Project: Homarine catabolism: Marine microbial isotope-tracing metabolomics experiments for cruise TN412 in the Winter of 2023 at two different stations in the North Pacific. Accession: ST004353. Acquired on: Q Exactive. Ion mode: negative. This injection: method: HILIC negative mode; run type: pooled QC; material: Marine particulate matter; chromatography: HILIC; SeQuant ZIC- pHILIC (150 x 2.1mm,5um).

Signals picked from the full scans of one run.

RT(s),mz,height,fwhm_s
999,61.987,1.1e6,9
1001,61.001,4.2e5,30
1007,106.040,3.7e5,16
1010,61.987,1.0e6,11
1011,116.927,4.5e5,37
1022,61.996,4.3e5,26
1022,166.054,2.6e5,296
1023,61.987,1.1e6,11
1027,61.001,4.2e5,20
1028,94.992,1.0e6,63
1031,116.927,5.6e5,32
1032,94.979,6.5e5,18
1034,61.996,4.2e5,14
1036,106.040,1.3e6,5
1036,83.024,5.3e5,4
1036,109.040,4.5e5,4
1036,107.035,3.3e5,7
1040,107.035,2.6e5,6
1041,96.959,1.0e7,4
1041,118.941,1.4e6,4
1041,61.987,1.4e6,15
1041,100.985,5.2e5,4
1041,158.934,5.0e5,4
1041,98.955,4.0e5,4
1041,224.906,2.9e5,4
1041,216.909,2.8e5,4
1046,61.987,1.0e6,6
1050,209.009,4.7e5,10
1054,94.979,6.1e5,9
1055,100.984,3.5e5,7
1055,122.967,3.0e5,8
1055,162.959,2.6e5,114
1055,228.932,2.4e5,19
1058,106.040,4.5e5,4
1061,61.987,1.0e6,8
1065,116.927,1.2e6,13
1066,90.970,4.3e5,162
1069,61.987,9.9e5,7
1071,106.040,4.2e5,8
1079,61.987,1.0e6,13
1080,61.996,4.6e5,8
1085,94.979,5.9e5,20
1085,112.936,2.8e5,14
1088,106.040,3.1e5,7
1091,61.987,9.4e5,6
1100,106.040,4.0e5,9
1101,61.987,1.0e6,11
1105,94.979,5.4e5,361
1111,106.040,4.5e5,6
1112,61.987,1.0e6,7
1112,61.996,4.7e5,33
1122,61.987,1.0e6,14
1131,106.040,3.5e5,5
1148,61.987,9.0e5,16
1149,238.892,3.4e6,11
1149,118.941,7.8e5,12
1149,260.874,5.8e5,13
1149,280.861,5.9e5,11
1149,158.925,5.3e5,12
1149,282.856,2.7e5,14
1151,61.996,4.6e5,9
1165,87.044,2.3e5,162
1169,61.987,9.4e5,11
1171,106.040,6.5e5,10
1177,61.996,4.6e5,13
1196,61.001,4.1e5,70
1203,83.024,4.2e5,13
1204,61.987,8.7e5,9
1207,106.040,1.1e6,12
1208,61.987,8.6e5,4
1211,109.040,4.3e5,11
1211,107.035,2.8e5,15
1216,61.996,4.5e5,32
1217,61.987,8.5e5,12
1228,61.996,4.2e5,11
1229,106.040,1.3e6,5
1229,83.024,5.3e5,4
1229,109.040,4.6e5,5
1229,107.035,3.6e5,5
1240,61.987,8.2e5,60
1253,61.996,4.4e5,11
1253,61.001,4.2e5,48
1262,135.944,7.0e5,179
1266,120.971,3.5e5,220
1266,61.001,2.7e5,4
1268,83.024,2.8e5,11
1269,106.040,1.1e6,6
1269,109.040,3.4e5,10
1269,107.035,2.8e5,6
1269,118.008,2.4e5,341
1269,91.029,2.2e5,11
1269,61.996,4.4e5,7
1271,137.940,2.7e5,172
1274,83.024,3.5e5,8
1274,109.040,2.7e5,9
1279,106.040,7.1e5,11
1289,107.035,2.2e5,9
1290,106.040,8.9e5,6
1290,83.024,3.1e5,4
1290,109.040,2.9e5,4
1294,61.987,7.8e5,6
1298,106.040,1.1e6,4
1298,83.024,4.3e5,4
1298,109.040,3.9e5,4
1298,68.013,2.2e5,5
1309,61.996,4.6e5,25
1311,120.971,4.0e5,61
1312,61.987,7.8e5,19
1312,61.115,2.2e5,14
1313,61.001,3.0e5,18
1314,106.040,8.9e5,12
1317,107.035,2.7e5,8
1321,61.996,4.9e5,4
1326,68.013,2.2e5,4
1333,61.987,7.3e5,12
1336,61.996,4.3e5,9
1346,61.996,4.7e5,5
1356,61.987,7.4e5,24
1359,61.001,3.3e5,5
1368,61.987,5.9e5,6
1375,109.040,7.4e5,8
1379,122.035,3.4e5,7
1379,61.115,2.2e5,17
1380,120.971,4.6e5,37
1380,154.971,4.2e5,65
1383,122.035,3.3e5,4
1392,168.960,2.7e5,45
1394,61.001,2.3e5,7
1399,90.970,8.5e5,29
1400,98.024,3.5e5,12
1400,87.044,3.2e5,30
1404,107.024,7.3e5,4
1405,106.040,5.6e6,6
1405,122.035,1.5e6,6
1405,107.035,1.3e6,5
1405,136.051,1.2e6,6
1405,92.024,1.0e6,6
1405,98.024,7.9e5,5
1405,95.024,7.5e5,6
1405,125.035,6.5e5,5
1405,145.051,6.0e5,6
1405,66.009,5.7e5,5
1405,108.019,5.6e5,5
1405,137.035,4.9e5,5
1405,99.019,4.7e5,6
1405,119.024,4.5e5,6
1405,121.051,3.9e5,6
1405,131.035,3.5e5,6
1405,149.046,3.5e5,5
1405,133.051,3.1e5,5
1405,90.009,3.1e5,6
1405,111.055,3.0e5,5
1405,123.019,2.8e5,6
1405,161.046,2.7e5,5
1405,114.019,2.7e5,5
1405,133.040,2.6e5,5
1405,159.067,2.6e5,5
1405,189.078,2.6e5,5
1405,157.051,2.2e5,5
1406,111.019,5.3e5,6
1406,123.055,4.9e5,6
1406,120.971,4.6e5,18
1406,187.062,2.7e5,6
1410,94.992,3.9e6,285
1414,107.024,6.8e5,7
1415,82.029,9.6e5,11
1415,107.035,9.3e5,10
1415,98.024,8.3e5,23
1415,61.987,6.7e5,41
1417,120.971,4.3e5,8
1419,107.036,5.3e5,7
1421,61.987,5.8e5,11
1422,82.029,5.7e5,8
1423,90.970,5.7e5,11
1431,82.029,6.1e5,6
1432,122.035,1.0e6,7
1432,99.019,4.5e5,7
1433,61.987,5.7e5,4
1440,95.024,8.4e5,8
1440,82.029,7.5e5,8
1440,111.019,4.7e5,14
1442,100.985,5.6e5,12
1443,75.008,7.2e5,24
1443,113.035,5.6e5,11
1443,141.030,2.4e5,8
1444,91.029,1.8e6,20
1444,82.029,1.0e6,4
1444,125.035,1.0e6,6
1444,134.035,9.5e5,13
1444,65.997,8.1e5,8
1444,99.019,7.5e5,10
1444,96.008,6.8e5,8
1444,61.987,6.1e5,10
1444,93.008,4.6e5,12
1444,140.046,4.5e5,27
1444,100.003,2.7e5,13
1445,80.964,6.1e5,5
1447,61.001,4.0e5,7
1448,82.029,9.1e5,4
1448,61.987,6.8e5,8
